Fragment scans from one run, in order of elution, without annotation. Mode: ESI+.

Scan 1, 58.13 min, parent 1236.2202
peak_mz = [661.7590, 660.7649, 659.7587, 643.7480, 642.7510, 641.7497, 618.7715, 617.7694, 616.7733, 615.7713, 576.6757, 574.6719, 525.8446, 523.8462, 522.8506, 521.8496, 519.8535, 446.7620];
h = [48, 19, 25, 98, 37, 47, 12, 100, 40, 50, 14, 13, 13, 35, 18, 45, 18, 12];

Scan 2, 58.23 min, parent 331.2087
peak_mz = [331.2088, 303.8670, 302.8668, 284.8560, 270.2697, 269.2666, 268.2632, 259.8787, 258.8770, 240.8666, 98.9845];
h = [100, 3, 27, 7, 12, 90, 14, 2, 24, 5, 16];

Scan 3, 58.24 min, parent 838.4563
peak_mz = [559.4896, 540.2464, 538.2249, 479.1519, 478.3295, 477.3152, 476.3137, 474.2989, 417.2416, 415.2256, 310.0040, 291.9930, 248.0021, 181.0258, 163.0154, 104.1074, 90.9773, 86.0970];
h = [5, 4, 9, 5, 4, 12, 100, 19, 21, 5, 10, 26, 17, 5, 5, 4, 9, 58];

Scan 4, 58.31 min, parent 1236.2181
peak_mz = [661.7575, 660.7621, 659.7565, 643.7482, 642.7523, 641.7509, 618.7668, 617.7690, 616.7722, 615.7700, 576.6740, 525.8461, 524.8453, 523.8461, 522.8503, 521.8495, 520.8538, 519.8544];
h = [48, 15, 23, 100, 32, 44, 10, 84, 46, 46, 16, 17, 12, 34, 10, 47, 9, 15];

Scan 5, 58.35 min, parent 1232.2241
peak_mz = [657.7639, 656.7643, 655.7657, 640.7557, 639.7520, 638.7553, 637.7526, 614.7799, 613.7731, 612.7745, 611.7732, 598.6888, 572.6761, 521.8500, 520.8529, 519.8524, 517.8539, 442.7671];
h = [53, 12, 15, 8, 100, 21, 25, 8, 93, 24, 33, 6, 13, 35, 11, 41, 23, 7];

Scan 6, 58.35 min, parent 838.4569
peak_mz = [559.4879, 538.2295, 479.1534, 478.3303, 477.3168, 476.3134, 474.2993, 417.2393, 415.2258, 310.0039, 291.9921, 248.0022, 163.0157, 125.0000, 104.1079, 95.0857, 90.9769, 86.0969];
h = [8, 3, 10, 4, 4, 100, 15, 17, 4, 5, 27, 15, 4, 4, 3, 3, 4, 38];

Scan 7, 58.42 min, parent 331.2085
peak_mz = [331.2088, 303.8680, 302.8669, 284.8562, 270.2699, 269.2667, 268.2633, 259.8777, 258.8771, 240.8661, 98.9846];
h = [100, 3, 27, 7, 12, 91, 14, 2, 22, 4, 17];

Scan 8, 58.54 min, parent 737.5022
peak_mz = [737.5019, 361.7645, 309.3019, 268.0451, 206.1781, 184.0733, 130.1729, 129.9951, 90.9772, 86.0971];
h = [100, 2, 2, 2, 2, 21, 2, 2, 3, 3];

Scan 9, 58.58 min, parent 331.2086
peak_mz = [331.2088, 303.8669, 302.8668, 284.8562, 270.2698, 269.2666, 268.2632, 258.8770, 240.8665, 98.9845];
h = [100, 3, 26, 8, 13, 90, 13, 22, 4, 18];

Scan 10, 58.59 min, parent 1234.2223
peak_mz = [659.7609, 658.7661, 657.7601, 642.7532, 641.7502, 640.7516, 639.7527, 615.7711, 614.7751, 613.7719, 600.6868, 574.6702, 523.8484, 522.8523, 521.8492, 520.8539, 519.8502, 444.7631];
h = [45, 14, 16, 13, 100, 29, 36, 90, 24, 36, 9, 16, 20, 14, 36, 10, 33, 9];

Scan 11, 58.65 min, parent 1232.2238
peak_mz = [657.7622, 656.7601, 655.7653, 640.7515, 639.7515, 638.7544, 637.7542, 614.7693, 613.7726, 612.7749, 611.7733, 598.6888, 572.6754, 521.8503, 520.8534, 519.8508, 518.8552, 517.8532];
h = [48, 12, 14, 9, 100, 23, 30, 9, 91, 21, 29, 7, 17, 34, 10, 34, 7, 26];

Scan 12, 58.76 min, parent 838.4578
peak_mz = [540.2418, 538.2256, 489.0598, 477.3176, 476.3133, 474.2982, 417.2390, 310.0023, 291.9922, 283.0824, 248.0028, 163.0159, 122.9074, 120.0501, 104.1077, 90.9773, 86.0969, 73.8851];
h = [4, 6, 3, 5, 100, 18, 14, 7, 22, 3, 18, 3, 3, 3, 4, 7, 55, 3];

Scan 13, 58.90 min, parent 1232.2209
peak_mz = [657.7628, 656.7648, 655.7651, 640.7497, 639.7515, 638.7540, 637.7542, 614.7717, 613.7734, 612.7750, 611.7748, 598.6878, 572.6704, 521.8499, 520.8510, 519.8514, 517.8545, 442.7680];
h = [49, 9, 12, 9, 88, 19, 25, 6, 100, 18, 27, 6, 13, 27, 10, 37, 20, 8];

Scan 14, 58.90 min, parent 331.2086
peak_mz = [331.2088, 303.8685, 302.8668, 284.8558, 270.2698, 269.2667, 268.2632, 259.8781, 258.8771, 240.8664, 98.9845];
h = [100, 3, 25, 7, 11, 81, 11, 2, 18, 4, 17];

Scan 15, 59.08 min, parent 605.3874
peak_mz = [605.3872, 430.9726, 321.1404, 319.1237, 195.1381, 122.0998, 100.1101, 98.0272, 90.9769, 82.9450];
h = [100, 1, 1, 1, 1, 1, 1, 1, 2, 2];

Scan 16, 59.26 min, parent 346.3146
peak_mz = [338.8007, 285.2617, 284.2583, 274.8712, 272.8734, 270.8774, 267.2510, 266.2480, 235.0087, 212.8716, 210.8730, 208.8778, 97.1015, 95.0861, 90.9770, 81.0703, 69.0704, 57.0706];
h = [9, 38, 100, 12, 5, 5, 3, 11, 4, 10, 7, 5, 4, 5, 4, 4, 3, 4];

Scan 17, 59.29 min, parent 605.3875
peak_mz = [605.3882, 525.3146, 425.8794, 358.2806, 357.2090, 148.9497, 121.1003, 90.9771, 86.9128, 81.0706, 59.0499, 53.9747];
h = [100, 1, 1, 2, 1, 1, 1, 3, 1, 1, 2, 1];

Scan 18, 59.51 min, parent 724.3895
peak_mz = [521.4547, 471.1484, 469.1360, 453.1369, 451.1210, 445.1310, 432.1498, 427.1222, 415.1216, 335.1564, 317.1451, 315.1308, 299.1349, 277.9766, 221.9506, 218.9396, 95.0859, 59.0499];
h = [13, 64, 5, 28, 11, 17, 4, 16, 4, 29, 100, 11, 10, 9, 11, 15, 5, 5];

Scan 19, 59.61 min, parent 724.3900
peak_mz = [521.4590, 471.1499, 453.1379, 451.1204, 445.1328, 432.1487, 427.1215, 335.1559, 318.1489, 317.1451, 315.1299, 299.1337, 277.9777, 259.9660, 221.9504, 218.9402, 90.9772, 69.0704];
h = [13, 56, 24, 11, 24, 5, 12, 25, 5, 100, 9, 5, 3, 10, 13, 14, 5, 3];

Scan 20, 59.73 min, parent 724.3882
peak_mz = [521.4590, 471.1477, 471.0830, 469.1312, 453.1371, 451.1244, 445.1301, 427.1217, 335.1547, 317.1451, 315.1298, 299.1347, 259.9658, 221.9506, 218.9397, 203.9404, 97.1016, 90.9771];
h = [12, 69, 5, 5, 32, 5, 25, 17, 27, 100, 5, 6, 6, 14, 12, 5, 5, 5];

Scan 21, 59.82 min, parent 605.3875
peak_mz = [605.3868, 364.7822, 167.0027, 90.9770];
h = [100, 2, 1, 3];

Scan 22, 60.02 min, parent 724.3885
peak_mz = [521.4534, 471.1478, 469.1328, 453.1386, 451.1237, 445.1329, 427.1221, 335.1560, 318.1450, 317.1455, 315.1305, 299.1339, 277.9783, 259.9651, 221.9518, 218.9401, 95.0860, 57.0706];
h = [11, 59, 5, 22, 11, 15, 13, 27, 4, 100, 5, 5, 4, 5, 5, 15, 4, 5];

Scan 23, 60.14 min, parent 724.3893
peak_mz = [521.4562, 471.1483, 453.1367, 451.1230, 445.1352, 427.1216, 397.1102, 335.1563, 317.1452, 299.1359, 277.9768, 259.9666, 221.9510, 218.9401, 95.0858, 90.9773, 69.0703, 57.0706];
h = [5, 66, 21, 5, 18, 7, 5, 28, 100, 5, 5, 11, 6, 11, 5, 5, 6, 5];

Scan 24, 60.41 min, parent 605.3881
peak_mz = [605.3870, 587.4062, 449.3277, 368.2229, 366.1980, 348.1873, 318.1775, 304.1633, 287.1986, 270.1160, 262.2529, 166.9333, 90.9768, 59.0496];
h = [100, 2, 1, 5, 1, 7, 2, 2, 1, 1, 2, 1, 3, 1];

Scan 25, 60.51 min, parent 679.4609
peak_mz = [679.4600, 573.5035, 572.5016, 379.0665, 350.9904, 144.1476, 137.1322, 126.9308, 90.9771, 89.0603, 71.0865, 66.0788, 59.0499];
h = [100, 6, 11, 1, 1, 1, 1, 1, 3, 1, 1, 1, 1];

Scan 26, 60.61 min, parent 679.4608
peak_mz = [679.4612, 649.4099, 648.0452, 573.5046, 572.5013, 380.7460, 350.9890, 159.9445, 126.1458, 90.9770, 89.0604, 59.0500];
h = [100, 1, 1, 5, 12, 1, 2, 1, 1, 5, 1, 2];

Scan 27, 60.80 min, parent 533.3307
peak_mz = [533.3251, 453.2554, 364.7808, 362.7818, 360.7863, 345.1795, 338.8011, 336.8034, 280.2633, 263.2560, 262.2528, 250.2525, 121.1012, 95.0858, 90.9771, 83.0861, 59.0498];
h = [57, 6, 12, 7, 3, 3, 11, 5, 13, 20, 100, 8, 3, 3, 5, 3, 4];

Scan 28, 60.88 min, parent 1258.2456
peak_mz = [657.7650, 656.7701, 655.7672, 641.7503, 640.7589, 639.7545, 638.7578, 637.7574, 615.7732, 614.7780, 613.7756, 612.7789, 611.7758, 572.6753, 521.8521, 520.8542, 519.8533, 517.8556];
h = [49, 11, 11, 11, 12, 100, 18, 25, 11, 12, 95, 15, 24, 14, 32, 12, 41, 21];

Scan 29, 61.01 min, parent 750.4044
peak_mz = [547.4705, 472.1508, 471.1479, 469.1344, 453.1382, 451.1225, 440.1552, 415.1246, 397.1113, 395.0968, 335.1565, 317.1458, 311.2573, 299.1345, 218.9398, 95.0859, 90.9772, 83.0860];
h = [15, 5, 100, 21, 64, 31, 5, 6, 14, 4, 19, 49, 5, 23, 26, 5, 11, 4];

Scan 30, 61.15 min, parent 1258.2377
peak_mz = [658.7599, 657.7624, 656.7701, 655.7621, 641.7491, 640.7527, 639.7518, 638.7571, 637.7540, 615.7670, 613.7731, 612.7766, 611.7756, 598.6879, 572.6754, 521.8497, 519.8522, 517.8532];
h = [9, 47, 11, 11, 11, 12, 100, 23, 20, 11, 91, 21, 27, 9, 14, 33, 42, 19];

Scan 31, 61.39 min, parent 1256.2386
peak_mz = [655.7651, 639.7503, 638.7585, 637.7537, 636.7576, 635.7568, 613.7714, 612.7777, 611.7754, 610.7756, 609.7728, 596.6895, 570.6737, 519.8521, 518.8539, 517.8533, 515.8597, 442.7678];
h = [42, 11, 11, 100, 13, 18, 13, 10, 88, 10, 21, 7, 13, 42, 8, 32, 10, 8];

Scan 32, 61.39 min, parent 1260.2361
peak_mz = [659.7612, 658.7650, 657.7608, 643.7427, 642.7516, 641.7496, 640.7543, 639.7520, 615.7704, 614.7737, 613.7718, 574.6708, 523.8489, 522.8478, 521.8499, 520.8538, 519.8520, 517.8525];
h = [45, 16, 15, 11, 16, 100, 31, 37, 91, 34, 37, 12, 29, 15, 41, 10, 36, 10];

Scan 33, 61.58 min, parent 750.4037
peak_mz = [547.4706, 472.1511, 471.1485, 469.1326, 453.1372, 451.1210, 415.1219, 397.1134, 335.1548, 317.1454, 315.1318, 311.2583, 299.1353, 277.9774, 259.9663, 218.9394, 90.9770, 81.0704];
h = [10, 9, 100, 24, 70, 27, 4, 14, 17, 48, 7, 10, 17, 4, 7, 25, 8, 9];

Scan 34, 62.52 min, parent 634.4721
peak_mz = [634.4673, 540.4451, 493.4247, 371.2647, 370.2625, 353.2543, 352.2520, 334.2394, 309.2028, 184.0730, 90.9773, 89.0603, 86.0971, 83.0861, 81.0704, 71.0860, 69.0705, 59.0499];
h = [8, 7, 5, 5, 46, 8, 100, 13, 3, 24, 6, 4, 2, 5, 5, 3, 5, 3];

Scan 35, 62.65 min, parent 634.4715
peak_mz = [634.4695, 540.4485, 493.4268, 371.2658, 370.2633, 353.2555, 352.2520, 334.2401, 184.0734, 104.1076, 90.9771, 89.0601, 86.0968, 81.0706, 71.0861, 59.0499, 57.0706, 55.0551];
h = [9, 7, 8, 6, 52, 9, 100, 12, 36, 3, 5, 3, 6, 3, 3, 5, 3, 3];

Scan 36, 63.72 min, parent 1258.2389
peak_mz = [657.7624, 656.7645, 655.7668, 640.7535, 639.7521, 638.7551, 637.7556, 614.7754, 613.7731, 612.7772, 611.7741, 598.6894, 572.6746, 521.8488, 520.8517, 519.8520, 517.8539, 442.7682];
h = [49, 9, 14, 12, 100, 23, 28, 12, 99, 24, 34, 9, 16, 32, 11, 43, 25, 7];

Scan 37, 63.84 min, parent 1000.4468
peak_mz = [719.4611, 596.4725, 595.4697, 579.7921, 579.2913, 578.7914, 578.2941, 573.4868, 570.2882, 500.3121, 463.2256, 313.2735, 184.0732, 146.9818, 104.1074, 95.0858, 86.0970, 71.0737];
h = [10, 17, 100, 3, 3, 3, 3, 13, 3, 5, 4, 13, 5, 57, 3, 3, 33, 3];

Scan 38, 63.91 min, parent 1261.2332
peak_mz = [661.7582, 660.7612, 659.7612, 644.7505, 643.7476, 642.7505, 641.7497, 618.7734, 617.7687, 616.7716, 615.7701, 576.6687, 525.8452, 524.8483, 523.8472, 522.8500, 521.8489, 519.8514];
h = [42, 18, 21, 9, 100, 40, 45, 10, 85, 39, 49, 13, 14, 10, 36, 17, 44, 15];

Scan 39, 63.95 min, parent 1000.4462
peak_mz = [719.4623, 596.4730, 595.4697, 579.2941, 578.7895, 578.2937, 574.4921, 573.4880, 500.3129, 463.2222, 313.2734, 184.0735, 146.9817, 95.0860, 93.0703, 86.0970, 81.0705, 71.0736];
h = [9, 15, 100, 3, 3, 3, 2, 14, 5, 5, 12, 4, 60, 3, 2, 31, 3, 4];

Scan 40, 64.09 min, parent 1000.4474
peak_mz = [719.4628, 596.4727, 595.4695, 579.7908, 579.2935, 578.7935, 578.2928, 573.4890, 500.3118, 478.3300, 476.3119, 463.2252, 313.2738, 184.0727, 146.9817, 95.0859, 86.0969, 71.0736];
h = [9, 17, 100, 3, 3, 5, 3, 13, 4, 4, 4, 4, 13, 4, 63, 3, 34, 3];

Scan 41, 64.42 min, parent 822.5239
peak_mz = [754.5303, 695.4609, 572.4717, 571.4697, 550.4894, 549.4874, 500.3136, 478.3282, 476.3131, 184.0740, 146.9817, 104.1074, 95.0856, 86.0970, 83.0860, 81.0704, 71.0735, 57.0706];
h = [5, 13, 11, 54, 5, 29, 4, 9, 15, 5, 100, 5, 5, 46, 5, 5, 5, 4];

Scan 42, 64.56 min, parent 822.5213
peak_mz = [754.5341, 695.4624, 572.4725, 571.4695, 550.4907, 549.4879, 478.3272, 477.3167, 476.3133, 439.2227, 184.0735, 146.9818, 104.1072, 95.0859, 86.0970, 83.0861, 81.0704, 71.0735];
h = [6, 15, 9, 56, 4, 32, 8, 5, 15, 4, 5, 100, 5, 4, 47, 4, 5, 4];

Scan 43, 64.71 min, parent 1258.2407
peak_mz = [657.7625, 656.7677, 655.7656, 640.7495, 639.7522, 638.7591, 637.7534, 614.7767, 613.7728, 612.7765, 611.7741, 598.6890, 572.6732, 521.8491, 520.8546, 519.8518, 517.8535, 146.9814];
h = [43, 10, 11, 13, 100, 18, 24, 10, 85, 18, 28, 7, 15, 30, 10, 38, 23, 11];

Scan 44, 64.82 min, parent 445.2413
peak_mz = [383.2132, 365.2024, 360.0285, 359.0280, 355.2088, 346.1907, 345.1884, 342.9970, 273.1671, 225.0423, 220.9347, 167.0555, 149.0446, 91.0579, 90.9772, 86.0968, 73.0474, 59.0499];
h = [7, 7, 14, 65, 7, 7, 100, 9, 6, 8, 5, 29, 8, 56, 23, 7, 13, 11];

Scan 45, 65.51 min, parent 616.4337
peak_mz = [616.4380, 207.0465, 206.0423, 117.0913, 90.9771, 89.0603, 59.0499];
h = [3, 4, 100, 9, 4, 4, 27];

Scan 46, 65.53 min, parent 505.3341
peak_mz = [505.3365, 446.2739, 445.2708, 364.7793, 342.7969, 340.7981, 338.8006, 184.0733, 181.0259, 163.0153, 124.9999, 97.1015, 95.0860, 87.1002, 86.0969, 83.0860, 71.0735, 69.0704];
h = [100, 4, 10, 1, 1, 2, 2, 3, 3, 8, 6, 1, 2, 3, 33, 1, 1, 1];

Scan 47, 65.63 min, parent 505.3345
peak_mz = [505.3369, 446.2752, 445.2713, 364.7802, 342.7964, 340.7982, 338.8012, 184.0735, 181.0259, 163.0154, 125.0000, 109.1015, 95.0860, 87.1002, 86.0970, 83.0860, 81.0703, 71.0736];
h = [100, 5, 9, 1, 2, 2, 2, 3, 3, 9, 6, 1, 2, 3, 33, 1, 1, 1];

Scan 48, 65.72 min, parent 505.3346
peak_mz = [505.3369, 446.2749, 445.2715, 364.7811, 342.7978, 340.7984, 338.8015, 274.8721, 184.0734, 181.0262, 163.0155, 125.0000, 109.1015, 95.0860, 87.1003, 86.0970, 83.0860, 71.0736];
h = [100, 5, 9, 1, 2, 2, 2, 1, 2, 3, 9, 5, 1, 1, 2, 30, 1, 1];

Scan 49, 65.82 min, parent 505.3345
peak_mz = [505.3368, 446.2747, 445.2718, 366.7789, 364.7797, 342.7969, 340.7995, 338.8008, 274.8724, 184.0736, 181.0261, 163.0154, 125.0000, 95.0860, 87.1002, 86.0970, 81.0704, 71.0736];
h = [100, 4, 8, 1, 1, 2, 2, 2, 1, 2, 3, 7, 4, 1, 2, 28, 1, 1];

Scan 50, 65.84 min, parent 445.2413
peak_mz = [383.2154, 365.2027, 360.0295, 359.0283, 355.2098, 346.1916, 345.1881, 342.9981, 225.0434, 167.0554, 163.0161, 149.0451, 91.0579, 90.9771, 73.0473, 69.0707, 66.8879, 59.0499];
h = [8, 5, 11, 49, 5, 8, 100, 7, 6, 23, 5, 7, 45, 28, 11, 6, 9, 7];

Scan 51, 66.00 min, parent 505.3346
peak_mz = [505.3361, 446.2747, 445.2714, 366.7777, 364.7799, 342.7962, 340.7988, 338.8016, 274.8729, 184.0732, 181.0260, 163.0154, 125.0001, 87.1001, 86.0969, 81.0704, 71.0736, 69.0706];
h = [100, 2, 5, 1, 2, 2, 2, 2, 1, 1, 2, 5, 3, 1, 21, 1, 1, 1];

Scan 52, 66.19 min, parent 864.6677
peak_mz = [587.5231, 586.5168, 500.3153, 478.3296, 301.1405, 291.9931, 146.9820, 90.9771, 86.0970];
h = [16, 100, 11, 4, 11, 3, 4, 3, 13];

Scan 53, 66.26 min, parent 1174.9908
peak_mz = [612.4674, 611.4644, 587.5205, 586.5170];
h = [3, 27, 10, 100];

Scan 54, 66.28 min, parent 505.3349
peak_mz = [505.3359, 446.2751, 445.2715, 368.7773, 366.7774, 364.7797, 342.7966, 340.7983, 338.8011, 276.8702, 274.8724, 184.0738, 181.0259, 163.0154, 125.0001, 90.9773, 87.1002, 86.0970];
h = [100, 1, 3, 1, 1, 1, 2, 2, 2, 1, 1, 1, 1, 3, 2, 1, 1, 12];

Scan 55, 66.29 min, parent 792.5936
peak_mz = [792.5958, 610.4888, 609.4840, 587.5047, 184.0733, 146.9818, 125.0002, 104.1074, 95.0862, 90.9773, 86.0970, 83.0862, 81.0704, 69.0706, 59.0499];
h = [52, 6, 24, 7, 100, 39, 3, 3, 3, 4, 24, 4, 3, 3, 6];

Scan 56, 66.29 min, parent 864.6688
peak_mz = [587.5200, 586.5168, 500.3137, 478.3282, 301.1414, 291.9914, 146.9819, 104.1074, 90.9772, 86.0968];
h = [20, 100, 11, 2, 14, 4, 5, 4, 4, 12];

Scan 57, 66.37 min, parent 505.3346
peak_mz = [505.3358, 446.2752, 445.2713, 366.7790, 364.7805, 342.7971, 340.7981, 338.8009, 274.8722, 184.0736, 181.0262, 163.0155, 125.0000, 95.0859, 90.9772, 87.1000, 86.0970, 71.0735];
h = [100, 1, 3, 1, 1, 1, 2, 2, 1, 1, 3, 3, 3, 1, 1, 1, 14, 1];

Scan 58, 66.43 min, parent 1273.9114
peak_mz = [686.4386, 685.4351, 612.4680, 611.4639];
h = [17, 100, 3, 21];

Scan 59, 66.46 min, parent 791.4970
peak_mz = [686.4379, 685.4349, 609.4841, 504.3465, 502.3286, 476.3133, 184.0733, 146.9817, 129.0523, 128.1436, 86.0969, 59.0499];
h = [22, 100, 3, 3, 2, 4, 32, 8, 14, 3, 13, 3];

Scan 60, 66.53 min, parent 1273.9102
peak_mz = [686.4383, 685.4351, 612.4683, 611.4641];
h = [16, 100, 3, 21];

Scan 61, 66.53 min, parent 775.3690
peak_mz = [775.3691, 747.3734, 732.3810, 731.3791, 730.3813, 729.3692, 728.3646, 719.3104, 691.3103, 690.3174, 685.4324, 674.3142, 673.2982, 672.3051, 617.2391, 184.0734, 86.0970, 59.0499];
h = [42, 5, 12, 100, 48, 11, 4, 4, 13, 7, 3, 3, 12, 6, 7, 12, 8, 5];

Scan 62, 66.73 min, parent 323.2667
peak_mz = [323.2653, 308.2437, 296.8588, 295.8368, 294.8356, 276.8246, 269.8925, 264.2299, 263.2177, 262.2141, 250.8456, 232.8350, 101.0600, 59.0499];
h = [15, 5, 2, 5, 34, 3, 3, 3, 8, 100, 3, 6, 3, 5];

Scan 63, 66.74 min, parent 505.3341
peak_mz = [505.3358, 446.2750, 445.2713, 368.7783, 366.7782, 364.7794, 342.7975, 340.7993, 338.8006, 274.8721, 272.8744, 195.0994, 184.0732, 181.0259, 163.0153, 124.9999, 87.1002, 86.0969];
h = [100, 1, 2, 1, 1, 1, 1, 2, 2, 1, 1, 1, 1, 5, 2, 3, 1, 14];

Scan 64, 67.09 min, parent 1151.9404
peak_mz = [731.4948, 588.4675, 587.4631, 586.5167, 476.3095, 462.3342, 184.0733, 146.9818, 104.1075, 86.0970];
h = [2, 11, 100, 10, 3, 3, 31, 9, 5, 12];

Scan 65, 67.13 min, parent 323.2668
peak_mz = [323.2650, 308.2422, 300.8692, 296.8597, 295.8372, 294.8359, 282.9566, 276.8247, 264.9454, 264.2295, 263.2176, 262.2142, 250.8463, 232.8354, 101.0600, 86.0968, 59.0499, 57.0705];
h = [15, 4, 2, 2, 3, 27, 2, 2, 3, 4, 8, 100, 2, 4, 3, 3, 6, 2];

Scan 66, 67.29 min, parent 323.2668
peak_mz = [323.2648, 308.2430, 295.8376, 294.8356, 276.8249, 264.9466, 264.2294, 263.2181, 262.2142, 250.8459, 232.8353, 86.0969, 59.0499];
h = [13, 5, 3, 27, 3, 2, 4, 7, 100, 2, 4, 3, 4];

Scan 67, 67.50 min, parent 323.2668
peak_mz = [323.2655, 308.2435, 295.8359, 294.8358, 276.8247, 264.2298, 263.2175, 262.2141, 250.8454, 232.8352, 66.9393, 59.0500];
h = [16, 4, 4, 28, 2, 3, 9, 100, 3, 5, 3, 5];

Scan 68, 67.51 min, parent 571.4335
peak_mz = [571.4312, 487.3719, 486.3681, 472.3489, 471.3445, 262.2519, 175.0728, 86.0970, 59.0500];
h = [9, 14, 100, 4, 30, 2, 3, 2, 3];

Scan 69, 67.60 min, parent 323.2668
peak_mz = [323.2655, 308.2430, 295.8378, 294.8357, 276.8249, 264.2296, 263.2171, 262.2141, 250.8459, 232.8352, 82.0269, 59.0499];
h = [15, 5, 3, 24, 2, 3, 7, 100, 2, 5, 2, 4];

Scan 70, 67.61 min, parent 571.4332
peak_mz = [571.4330, 487.3718, 486.3682, 472.3484, 471.3447, 175.0731];
h = [9, 16, 100, 4, 31, 3];

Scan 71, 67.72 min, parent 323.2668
peak_mz = [323.2657, 308.2433, 296.8595, 295.8364, 294.8361, 264.2296, 263.2176, 262.2143, 232.8353, 59.0499];
h = [14, 5, 2, 3, 22, 5, 9, 100, 4, 4];

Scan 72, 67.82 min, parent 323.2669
peak_mz = [323.2655, 308.2437, 295.8364, 294.8358, 264.2296, 263.2176, 262.2141, 250.8468, 232.8353, 82.0268, 59.0499];
h = [15, 5, 3, 23, 4, 8, 100, 2, 3, 2, 4];

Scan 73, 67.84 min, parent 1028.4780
peak_mz = [747.4937, 681.4769, 624.5040, 623.5007, 602.5234, 601.5190, 311.2575, 184.0735, 146.9818, 121.1014, 109.1014, 104.1072, 95.0859, 93.0702, 86.0970, 85.1018, 83.0860, 81.0704];
h = [10, 2, 18, 95, 5, 24, 6, 11, 100, 2, 3, 3, 4, 3, 36, 2, 3, 3];

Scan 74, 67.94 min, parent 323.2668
peak_mz = [323.2656, 308.2437, 295.8353, 294.8359, 264.2291, 263.2175, 262.2141, 232.8351, 82.0269, 59.0500];
h = [14, 4, 2, 21, 3, 8, 100, 4, 2, 3];

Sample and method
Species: Bathymodiolus puteoserpentis
Acquired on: Q Exactive
Preparation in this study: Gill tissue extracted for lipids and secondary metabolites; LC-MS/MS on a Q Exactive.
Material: gill tissue
Project: Bathymodiolus comp
Keywords: metabolomics
MassIVE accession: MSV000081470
